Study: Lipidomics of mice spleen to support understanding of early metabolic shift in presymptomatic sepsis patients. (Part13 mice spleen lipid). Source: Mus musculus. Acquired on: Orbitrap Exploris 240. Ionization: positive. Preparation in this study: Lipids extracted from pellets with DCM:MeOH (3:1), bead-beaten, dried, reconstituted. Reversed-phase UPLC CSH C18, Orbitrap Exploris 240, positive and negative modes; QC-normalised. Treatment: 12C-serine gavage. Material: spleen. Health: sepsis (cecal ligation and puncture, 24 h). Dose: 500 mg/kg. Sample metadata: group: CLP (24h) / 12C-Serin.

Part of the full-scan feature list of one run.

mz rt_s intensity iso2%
941.543 441 4.7e5 -
283.175 441 2.6e5 -
426.342 441 2.6e5 -
873.543 442 4.6e5 -
704.521 442 3.4e5 -
738.644 442 3.0e5 -
517.885 442 3.1e5 -
239.149 443 2.1e5 -
836.608 444 8.3e5 -
856.581 444 3.0e5 -
476.306 444 2.7e5 -
388.254 444 2.4e5 -
722.513 444 8.3e5 -
371.240 444 3.9e5 -
750.535 446 5.1e5 -
652.449 447 2.9e5 -
631.496 447 2.8e5 -
659.528 448 1.0e6 14
586.439 448 6.0e5 -
680.481 448 7.8e5 -
607.391 448 2.7e5 -
242.121 448 2.3e5 -
865.651 449 3.2e5 -
526.431 449 3.1e5 -
789.232 449 2.2e5 -
816.263 450 1.4e6 -
754.575 450 5.5e5 -
892.539 450 4.8e5 -
577.519 450 4.6e5 -
609.593 450 2.6e5 -
894.277 450 2.0e6 71
817.193 450 1.5e6 -
857.183 450 9.3e5 83
884.259 450 8.5e5 -
819.263 450 4.7e5 -
893.258 450 2.4e5 -
540.447 450 2.1e5 -
703.214 450 2.0e5 -
766.563 451 1.0e6 -
873.160 451 9.9e5 -
874.160 451 8.9e5 -
875.158 451 8.6e5 -
878.244 451 4.2e5 -
864.229 451 3.8e5 -
774.544 451 3.7e5 -
867.638 451 2.3e5 -
866.644 451 2.3e5 -
222.112 451 2.2e5 -
433.330 451 2.1e5 -
892.259 451 2.0e5 -
536.504 452 1.4e6 -
819.194 452 1.1e6 -
880.591 452 1.0e6 -
558.486 452 7.8e5 -
898.555 452 2.8e5 -
736.584 452 2.5e5 -
864.570 452 2.4e5 -
836.198 452 1.4e6 65
846.540 452 1.4e6 -
818.193 452 1.1e6 -
738.529 452 8.8e5 -
834.528 452 8.8e5 -
518.493 452 8.7e5 -
687.219 452 6.7e5 38
727.572 452 5.4e5 -
879.245 452 4.3e5 -
865.231 452 4.0e5 73
885.258 452 3.2e5 -
368.425 452 2.4e5 -
202.149 452 2.2e5 -
913.199 452 2.1e5 -
344.228 452 2.1e5 -
512.415 452 2.1e5 -
686.219 453 9.3e5 -
304.300 453 2.9e5 -
484.385 453 2.6e5 -
818.607 454 1.1e6 -
682.563 454 5.2e5 -
820.583 454 3.3e5 -
730.538 454 2.2e5 -
203.086 454 1.2e6 -
789.543 454 4.2e5 -
850.491 454 3.4e5 -
203.081 455 8.3e5 -
1481.123 455 6.2e5 -
795.067 455 4.7e5 -
1197.824 455 3.3e5 -
838.512 455 5.1e5 -
720.552 456 1.8e6 -
848.543 456 1.3e6 -
769.556 456 1.2e6 -
815.554 456 6.0e5 -
817.622 456 5.8e5 -
803.056 456 4.4e5 -
227.450 456 3.5e5 -
702.993 456 3.2e5 -
398.762 457 1.0e6 -
1182.332 457 9.5e5 -
831.658 457 7.0e5 -
669.155 457 2.1e6 -
